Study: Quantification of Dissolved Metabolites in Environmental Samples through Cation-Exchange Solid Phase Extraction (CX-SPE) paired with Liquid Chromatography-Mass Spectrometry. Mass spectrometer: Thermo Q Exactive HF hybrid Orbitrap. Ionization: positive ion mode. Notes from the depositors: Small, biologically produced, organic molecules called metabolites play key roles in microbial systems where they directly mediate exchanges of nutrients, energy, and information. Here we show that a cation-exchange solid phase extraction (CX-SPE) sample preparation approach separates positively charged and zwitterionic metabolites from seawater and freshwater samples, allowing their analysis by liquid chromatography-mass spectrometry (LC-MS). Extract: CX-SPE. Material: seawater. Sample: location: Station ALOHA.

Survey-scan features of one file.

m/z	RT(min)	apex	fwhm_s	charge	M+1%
171.113	2.30	2.0e6	570	-	-
188.128	2.30	2.8e5	8	-	-
253.128	2.30	2.7e5	6	-	-
60.045	2.31	4.3e5	75	-	-
109.076	2.31	3.6e5	223	1	10
110.072	2.31	2.7e5	147	-	-
246.182	2.31	1.6e5	6	-	-
213.094	2.31	1.6e5	11	-	-
104.071	2.33	4.0e5	124	-	-
96.064	2.33	2.0e5	107	-	-
225.207	2.34	1.6e5	64	-	-
75.056	2.44	2.9e5	86	-	-
60.045	2.46	4.1e5	10	-	-
160.097	2.46	1.7e5	15	-	-
445.165	2.47	7.7e5	34	1	16
125.071	2.47	2.2e5	20	-	-
128.954	2.47	1.5e5	159	-	-
172.076	2.52	8.4e5	28	1	13
96.045	2.55	3.0e5	13	-	-
89.072	2.60	1.9e5	20	-	-
202.180	2.64	3.3e5	22	-	-
382.130	2.72	2.1e5	199	1	10
91.030	2.81	2.8e5	21	-	-
162.009	2.85	2.1e5	34	-	-
144.982	2.86	7.8e5	28	1	5
411.990	2.86	3.6e5	24	1	7
429.016	2.86	3.5e5	23	1	8
75.056	2.86	2.5e5	30	-	-
456.027	2.88	1.5e5	25	-	-
353.936	2.88	1.5e5	27	-	-
296.046	2.89	6.1e5	261	-	-
97.040	2.89	5.1e5	13	-	-
258.087	2.91	2.7e5	8	-	-
60.045	2.96	3.7e5	7	-	-
96.045	2.99	2.4e5	18	-	-
125.082	3.03	4.2e5	45	-	-
121.040	3.10	7.8e5	40	-	-
130.086	3.10	3.3e5	37	1	7
139.050	3.11	5.5e5	41	-	-
91.030	3.11	2.7e5	17	-	-
272.970	3.21	1.6e5	302	-	-
213.094	3.21	1.5e5	32	-	-
239.176	3.27	5.3e5	33	1	14
60.045	3.35	3.7e5	7	-	-
125.082	3.39	4.0e5	112	-	-
354.099	3.41	3.0e5	202	-	-
150.113	3.50	1.8e5	17	-	-
255.112	3.50	1.4e5	9	-	-
91.030	3.52	2.9e5	133	-	-
60.045	3.55	3.8e5	14	-	-
171.085	3.61	2.3e6	20	1	7
309.041	3.61	1.9e6	335	-	-
213.094	3.61	1.4e5	16	-	-
153.074	3.63	1.4e6	19	1	8
265.004	3.63	1.7e5	303	-	-
176.001	3.74	4.4e5	5	-	-
172.091	3.74	1.4e5	12	-	-
85.077	3.77	3.1e5	4	-	-
60.045	3.80	4.0e5	10	-	-
98.061	3.83	2.8e5	9	-	-
60.045	3.89	3.9e5	8	-	-
150.113	3.91	1.8e6	5	1	5
111.092	3.91	3.8e5	7	-	-
75.056	3.91	3.2e5	96	-	-
70.066	3.91	1.9e5	22	-	-
132.102	3.91	1.6e5	7	-	-
116.071	3.94	5.7e6	19	1	5
98.061	3.95	3.6e5	11	-	-
60.045	3.99	3.8e5	53	-	-
93.041	4.03	1.7e5	504	-	-
110.060	4.17	1.8e5	33	-	-
88.076	4.28	4.4e5	31	-	-
102.092	4.31	2.2e5	7	-	-
112.062	4.67	2.0e5	14	-	-
383.153	4.69	1.6e5	33	-	-
273.089	4.91	4.9e5	26	1	13
213.094	5.00	1.4e5	16	-	-
75.056	5.02	2.4e5	20	-	-
102.092	5.02	2.1e5	53	-	-
136.062	5.08	1.5e5	12	-	-
60.045	5.11	3.6e5	20	-	-
96.045	5.13	2.0e6	17	1	6
250.988	5.14	1.9e6	340	-	-
117.114	5.14	7.4e5	19	-	-
180.109	5.14	5.5e5	18	-	-
319.055	5.14	3.0e5	21	-	-
107.967	5.17	3.9e5	18	-	-
257.153	5.17	2.3e5	16	-	-
120.081	5.28	1.7e5	16	1	10
166.086	5.30	1.9e5	15	-	-
174.137	5.39	1.9e5	19	-	-
91.030	5.53	2.7e5	8	-	-
136.994	5.64	3.1e5	27	-	-
143.084	5.66	2.9e5	5	-	-
274.274	5.83	1.8e5	440	-	-
143.084	5.84	1.6e6	7	-	-
60.045	5.87	3.9e5	40	-	-
92.037	5.92	2.7e6	686	-	-
72.082	5.95	3.1e5	54	-	-
94.066	5.95	1.4e5	29	-	-
91.030	5.97	2.9e5	69	-	-
102.092	5.97	2.5e5	97	-	-
100.076	5.98	2.7e5	268	-	-
60.045	6.00	4.2e5	52	-	-
132.102	6.01	1.5e5	33	-	-
143.084	6.03	2.4e6	21	1	7
142.071	6.03	4.6e5	22	-	-
140.068	6.05	3.8e5	25	-	-
97.085	6.06	1.9e6	25	1	6
80.050	6.06	1.4e5	319	-	-
138.055	6.09	3.9e6	25	1	8
141.074	6.11	9.6e7	26	-	-
142.080	6.11	2.7e7	24	-	-
199.127	6.11	9.1e6	25	-	-
200.134	6.11	2.7e6	26	1	10
98.091	6.11	6.2e5	25	-	-
143.078	6.11	5.3e5	25	-	-
196.108	6.11	3.5e5	24	1	13
383.218	6.11	3.5e5	298	-	-
444.380	6.11	1.7e5	404	-	-
313.176	6.11	1.4e5	254	-	-
400.245	6.22	2.0e5	296	-	-
143.084	6.26	6.3e5	5	-	-
110.072	6.26	1.9e5	190	-	-
225.033	6.34	1.6e5	15	1	11
90.092	6.38	6.1e5	105	-	-
61.040	6.38	5.6e5	12	-	-
124.087	6.45	7.9e5	318	-	-
125.082	6.45	4.0e5	94	-	-
445.166	6.55	7.4e5	83	1	17
126.103	6.66	1.9e5	158	-	-
75.056	6.68	2.5e5	29	-	-
213.094	6.68	1.5e5	85	-	-
188.092	6.71	3.7e5	17	-	-
318.123	6.80	2.9e5	12	1	12
245.981	6.80	2.6e5	15	-	-
287.008	6.80	1.7e5	15	-	-
225.208	6.80	1.7e5	143	-	-
87.092	6.83	1.5e5	4	-	-
423.183	6.85	6.9e5	386	1	19
99.056	6.85	4.2e5	18	1	5
137.046	6.85	4.0e5	14	1	6
257.153	6.85	1.8e5	20	-	-
457.069	6.85	1.6e5	17	-	-
95.061	6.86	3.6e6	320	1	5
109.076	6.86	3.4e5	93	-	-
125.082	6.86	3.3e5	14	-	-
159.077	6.86	1.7e5	484	-	-
75.056	6.88	2.8e5	54	-	-
86.097	6.91	2.0e5	17	-	-
132.102	6.94	8.3e5	15	1	6
96.064	6.96	1.8e5	11	-	-
102.092	6.99	1.9e5	12	-	-
125.082	7.00	3.0e5	5	-	-
60.045	7.03	4.3e5	23	-	-
431.287	7.07	1.7e5	17	-	-
144.102	7.08	3.9e5	19	1	9
102.092	7.10	1.9e5	6	-	-
127.073	7.11	2.8e5	7	-	-
60.045	7.17	4.8e5	6	-	-
77.080	7.22	7.9e5	20	1	7
151.144	7.22	5.7e5	13	1	7
102.092	7.22	2.1e5	53	-	-
96.064	7.22	2.0e5	118	-	-
76.076	7.24	2.3e7	20	1	0
384.110	7.24	8.2e5	21	1	8
127.073	7.28	8.1e5	15	-	-
133.099	7.38	4.1e5	14	1	8
117.049	7.39	2.1e6	11	-	-
87.094	7.39	1.8e5	14	-	-
175.102	7.41	1.5e5	12	-	-
106.087	7.48	4.8e5	19	-	-
214.100	7.50	3.2e5	594	-	-
125.082	7.50	3.0e5	75	-	-
109.076	7.51	3.1e5	46	-	-
172.116	7.51	1.8e5	212	-	-
656.254	7.51	1.6e5	85	-	-
91.030	7.55	2.8e5	72	-	-
213.124	7.56	5.6e5	218	-	-
181.012	7.59	7.9e7	17	1	3
180.008	7.59	1.4e6	17	-	-
239.065	7.59	1.1e6	17	-	-
213.094	7.61	2.1e5	41	-	-
60.045	7.62	7.0e5	24	-	-
75.056	7.62	2.4e5	80	-	-
119.992	7.62	1.7e5	17	-	-
212.095	7.70	4.1e7	624	1	7
231.134	7.70	2.1e5	184	-	-
187.127	7.70	1.5e5	165	-	-
176.140	7.72	5.1e5	16	-	-
141.066	7.73	2.3e5	19	-	-
123.097	7.76	8.8e5	16	-	-
124.100	7.78	3.6e7	16	-	-
118.087	7.78	1.1e7	16	1	5
182.153	7.78	1.9e6	15	1	3
230.048	7.78	4.3e5	16	-	-
123.103	7.78	3.0e5	15	-	-
60.045	7.89	6.7e5	15	-	-
166.108	7.95	6.0e5	14	1	7
91.030	8.08	2.2e5	27	-	-
102.092	8.11	2.2e5	39	-	-
60.045	8.15	6.7e5	12	-	-
139.050	8.20	1.2e6	12	-	-
138.055	8.28	2.4e6	13	1	7
199.038	8.36	2.1e5	10	-	-
197.040	8.36	2.0e5	10	-	-
213.094	8.43	1.7e5	6	-	-
118.087	8.45	4.0e6	13	1	5
72.082	8.47	1.7e6	13	1	4
60.045	8.54	7.4e5	5	-	-
126.137	8.56	9.7e5	12	1	5
80.132	8.56	4.0e5	12	1	4
445.165	8.57	2.3e6	110	1	18
271.152	8.57	1.8e5	225	-	-
213.094	8.57	1.7e5	7	-	-
461.139	8.57	1.4e5	50	1	27
100.113	8.61	1.8e5	787	-	-
162.113	8.62	2.7e5	16	-	-
138.974	8.65	2.5e5	20	-	-
91.030	8.70	2.2e5	75	-	-
155.054	8.75	2.0e6	12	1	4
177.036	8.75	8.9e5	12	-	-
102.092	8.75	2.1e5	6	-	-
148.097	8.76	3.2e5	13	1	8
100.076	8.76	1.8e5	4	-	-
128.954	8.78	2.2e5	122	-	-
122.081	8.84	9.8e5	12	1	6
121.032	8.84	7.7e5	12	1	5
60.045	8.86	8.4e5	20	-	-
129.102	8.87	1.7e5	18	-	-
160.097	8.92	2.7e5	17	1	8
87.092	8.95	1.5e5	4	-	-
270.148	8.98	1.9e6	248	-	-
447.160	8.98	1.8e5	111	-	-
128.954	9.06	2.5e5	17	-	-
339.621	9.09	2.2e5	118	-	-
234.077	9.11	6.8e6	140	1	7
104.071	9.18	8.8e5	226	-	-
155.082	9.18	3.6e5	13	1	8
224.128	9.20	2.2e5	12	1	15
60.045	9.25	8.6e5	23	-	-
117.114	9.26	6.9e5	11	1	5
153.090	9.26	4.6e5	12	1	7
292.036	9.26	2.6e5	16	-	-
503.124	9.26	1.9e5	26	1	32
80.949	9.28	1.7e5	12	-	-
116.071	9.31	3.3e6	10	1	5
169.072	9.31	7.9e5	12	1	6
70.066	9.31	3.7e5	12	1	5
166.053	9.31	2.1e5	12	-	-
123.115	9.32	3.7e6	10	1	6
122.109	9.32	8.7e5	10	-	-
77.110	9.32	3.1e5	11	1	6
121.102	9.32	2.2e5	10	-	-
195.121	9.37	1.6e5	16	-	-
191.054	9.37	1.5e5	12	-	-
102.092	9.39	2.4e5	49	1	8
194.118	9.42	1.3e6	16	-	-
245.186	9.48	2.5e5	14	-	-
60.058	9.53	4.8e5	47	-	-
236.073	9.54	3.2e5	92	-	-
144.102	9.56	4.2e5	12	1	8
250.051	9.61	9.4e5	87	-	-
429.016	9.61	1.5e5	187	-	-
106.087	9.67	2.9e5	21	-	-
60.058	9.71	5.4e5	25	-	-
143.082	9.76	2.0e5	13	-	-
132.102	9.78	4.2e5	12	1	7
91.030	9.82	2.1e5	18	-	-
89.035	9.92	1.9e5	9	-	-
162.113	10.00	6.3e5	13	1	9
135.048	10.05	4.8e6	10	1	5
62.061	10.06	4.0e5	476	-	-
179.074	10.06	1.5e5	11	-	-
405.200	10.06	1.4e5	188	-	-
87.092	10.08	1.3e7	3	1	4
367.094	10.08	1.2e7	551	1	6
111.092	10.08	9.1e6	3	1	6
73.077	10.08	6.8e6	4	1	3
141.074	10.08	6.8e6	3	1	7
97.077	10.08	5.1e6	3	-	-
112.087	10.08	5.0e6	5	1	6
181.012	10.08	5.0e6	3	-	-
101.071	10.08	4.3e6	4	1	4
113.108	10.08	3.2e6	3	-	-
98.072	10.08	3.0e6	4	-	-
85.077	10.08	2.8e6	3	-	-
124.087	10.08	2.2e6	5	1	8
83.061	10.08	2.2e6	632	1	4
142.080	10.08	2.2e6	3	1	8
186.124	10.08	2.1e6	5	-	-
124.100	10.08	1.9e6	3	-	-
114.103	10.08	1.7e6	3	-	-
126.103	10.08	1.6e6	4	-	-
129.102	10.08	1.3e6	3	-	-
99.092	10.08	1.3e6	3	-	-
118.087	10.08	1.3e6	5	1	6
110.072	10.08	1.1e6	5	-	-
140.082	10.08	1.1e6	4	-	-
130.098	10.08	1.1e6	4	-	-
115.087	10.08	1.0e6	4	-	-
76.076	10.08	9.4e5	3	-	-
109.076	10.08	9.4e5	5	1	6
154.098	10.08	9.3e5	4	-	-
128.119	10.08	8.7e5	3	-	-
102.067	10.08	7.9e5	4	-	-
127.087	10.08	7.6e5	3	-	-
122.072	10.08	7.6e5	4	-	-
137.082	10.08	7.5e5	4	-	-
151.098	10.08	7.5e5	4	-	-
103.087	10.08	7.1e5	4	-	-
168.113	10.08	6.7e5	3	-	-
138.103	10.08	6.6e5	3	-	-
113.071	10.08	6.4e5	5	-	-
144.113	10.08	6.3e5	3	-	-
199.127	10.08	6.1e5	3	-	-
169.109	10.08	6.1e5	4	-	-
163.098	10.08	5.9e5	3	-	-
125.082	10.08	5.8e5	5	-	-
139.098	10.08	5.2e5	3	-	-
165.114	10.08	5.2e5	4	-	-
140.118	10.08	5.0e5	3	-	-
123.067	10.08	4.7e5	4	-	-
156.113	10.08	4.5e5	3	-	-
142.098	10.08	4.5e5	4	-	-
155.093	10.08	4.4e5	4	-	-
100.087	10.08	4.4e5	4	-	-
125.071	10.08	4.4e5	5	-	-
125.108	10.08	4.4e5	4	-	-
116.082	10.08	4.3e5	4	-	-
152.118	10.08	4.2e5	3	-	-
117.103	10.08	4.1e5	3	-	-
145.097	10.08	4.0e5	4	-	-
99.056	10.08	4.0e5	5	-	-
127.098	10.08	3.9e5	3	-	-
99.067	10.08	3.9e5	4	-	-
131.082	10.08	3.9e5	4	-	-
89.072	10.08	3.9e5	4	-	-
179.093	10.08	3.8e5	6	-	-
117.066	10.08	3.7e5	4	-	-
149.082	10.08	3.5e5	4	-	-
138.055	10.08	3.4e5	3	-	-
208.120	10.08	3.4e5	4	-	-
190.109	10.08	3.3e5	5	-	-
178.109	10.08	3.2e5	3	-	-
183.124	10.08	3.2e5	4	-	-
84.056	10.08	3.2e5	5	-	-
166.098	10.08	3.1e5	4	-	-
226.122	10.08	3.0e5	4	-	-
143.118	10.08	2.9e5	4	-	-
194.104	10.08	2.8e5	4	-	-
86.061	10.08	2.8e5	12	-	-
148.087	10.08	2.8e5	4	-	-
207.124	10.08	2.7e5	5	-	-
156.077	10.08	2.7e5	6	-	-
195.124	10.08	2.6e5	3	-	-
100.076	10.08	2.6e5	84	-	-
158.129	10.08	2.6e5	3	-	-
100.051	10.08	2.5e5	4	-	-
139.087	10.08	2.5e5	4	-	-
206.104	10.08	2.5e5	3	-	-
300.069	10.08	2.5e5	3	-	-
202.109	10.08	2.4e5	4	-	-
182.129	10.08	2.3e5	3	-	-
70.066	10.08	2.3e5	5	-	-
62.982	10.08	2.3e5	98	-	-
441.271	10.08	2.3e5	6	1	23
167.129	10.08	2.3e5	3	-	-
71.061	10.08	2.2e5	5	-	-
123.092	10.08	2.1e5	5	-	-
340.084	10.08	2.1e5	311	-	-
146.093	10.08	2.0e5	5	-	-
157.097	10.08	2.0e5	4	-	-
216.125	10.08	2.0e5	3	-	-
198.124	10.08	1.9e5	5	-	-
138.066	10.08	1.9e5	4	-	-
139.123	10.08	1.9e5	4	-	-
130.123	10.08	1.9e5	178	-	-
153.077	10.08	1.8e5	4	-	-
168.069	10.08	1.7e5	5	-	-
180.113	10.08	1.7e5	3	-	-
232.119	10.08	1.7e5	5	-	-
213.094	10.08	1.7e5	14	-	-
212.033	10.08	1.6e5	199	-	-
191.093	10.08	1.6e5	3	-	-
164.118	10.08	1.6e5	6	-	-
169.097	10.08	1.6e5	4	-	-
153.102	10.08	1.6e5	3	-	-
173.082	10.08	1.5e5	3	-	-
189.114	10.08	1.5e5	4	-	-
187.098	10.08	1.5e5	4	-	-
162.103	10.08	1.5e5	7	-	-
176.093	10.08	1.5e5	5	-	-
168.077	10.08	1.4e5	5	-	-
164.082	10.08	1.4e5	5	-	-
108.056	10.08	1.4e5	4	-	-
136.087	10.09	7.2e5	4	-	-
150.103	10.09	4.9e5	4	-	-
126.066	10.09	4.1e5	4	-	-
128.082	10.09	3.2e5	4	-	-
